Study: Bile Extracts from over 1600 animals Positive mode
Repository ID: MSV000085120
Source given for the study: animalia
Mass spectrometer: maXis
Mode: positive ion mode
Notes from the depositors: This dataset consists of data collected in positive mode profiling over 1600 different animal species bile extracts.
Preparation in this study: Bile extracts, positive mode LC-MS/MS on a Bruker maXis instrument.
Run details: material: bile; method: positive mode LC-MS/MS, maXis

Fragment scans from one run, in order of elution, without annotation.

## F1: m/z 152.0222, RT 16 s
mz,intensity
150.0736,24
140.0617,18
136.0281,38
135.0962,17
135.0295,97
134.0477,51
129.0468,16
128.0464,55
119.0632,12
111.0369,15
110.0821,29
110.0351,100
107.0598,26
107.0429,27
96.0407,13
95.0587,18

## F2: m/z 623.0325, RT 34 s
mz,intensity
623.0318,100
558.0167,32
541.0120,10
540.0052,100
477.9892,44
475.9921,25
457.9801,10
455.9885,20
415.9727,14
413.9710,15
395.9678,5
393.9710,23
353.9573,5
351.9638,9
349.9642,5
333.9460,5
331.9540,12
290.9298,5
289.9415,6
287.9435,8
269.9368,5
125.9929,5

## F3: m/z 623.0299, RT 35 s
mz,intensity
623.0320,85
558.0180,33
541.0066,9
540.0055,100
478.9908,5
477.9864,39
475.9942,26
457.9843,10
455.9874,20
415.9644,14
413.9787,17
393.9679,20
353.9557,6
352.9390,5
351.9639,9
349.9665,4
333.9471,5
331.9517,14
329.9566,5
290.9278,5
289.9409,8
269.9401,6

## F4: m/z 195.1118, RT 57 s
mz,intensity
195.1144,100
178.0777,6
176.0229,6
172.9485,5
165.0669,6
154.0737,13
150.0942,7
149.1046,7
135.0415,51
134.0630,8
133.0730,5
133.0470,6
109.0753,6
107.0531,19
107.0379,14
106.0388,7
105.0364,12
99.0744,6
98.0607,79

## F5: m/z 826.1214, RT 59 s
mz,intensity
747.0334,3
673.1608,2
624.0375,2
623.0341,18
622.9227,2
622.0285,100
621.8724,2
578.1028,2
539.9874,3
478.0006,3
206.0879,2
205.0944,17
203.1070,2
203.0846,3
189.0734,10
188.0698,54
155.0781,2
146.0580,7
138.0961,2

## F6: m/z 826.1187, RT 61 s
mz,intensity
623.0326,14
622.9858,7
622.0290,100
621.8657,2
540.0064,3
227.0813,3
205.0973,10
203.1156,2
189.0762,5
188.0698,52
146.0549,3

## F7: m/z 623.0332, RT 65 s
mz,intensity
623.0317,83
558.0168,32
541.0115,14
540.0055,100
478.9877,5
477.9905,44
475.9946,28
457.9839,6
455.9881,22
415.9736,15
413.9768,16
395.9653,4
393.9690,24
353.9575,6
351.9599,10
333.9501,6
331.9546,14
329.9566,6
291.9365,5
290.9283,5
289.9424,8
269.9346,4

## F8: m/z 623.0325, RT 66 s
mz,intensity
623.0328,93
558.0165,32
541.0040,10
540.0059,100
478.9866,5
477.9897,37
475.9957,24
457.9813,6
455.9878,23
415.9709,13
413.9763,17
393.9695,28
373.9599,4
351.9584,10
331.9512,12
329.9594,5
291.9396,6
290.9277,5
289.9445,6
287.9476,5
269.9382,5
125.9909,4

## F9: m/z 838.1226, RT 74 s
mz,intensity
624.0330,4
623.0295,17
622.0292,100
540.0095,4
218.0983,4
217.0951,35
217.0553,3
171.0930,3
145.0844,8
144.0788,22

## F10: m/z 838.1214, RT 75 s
mz,intensity
623.0386,12
622.9910,5
622.0276,100
621.8553,5
621.8075,2
539.9783,2
218.1021,3
217.0984,36
217.0454,3
145.0830,6
144.0813,33

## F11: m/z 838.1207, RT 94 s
mz,intensity
624.0342,3
623.0275,11
622.0306,100
540.0049,2
218.0960,2
217.0973,36
145.0857,5
144.0809,30

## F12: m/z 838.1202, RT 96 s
mz,intensity
624.0422,3
623.0333,13
622.0300,100
218.0992,8
217.0949,28
145.0823,3
144.0799,29
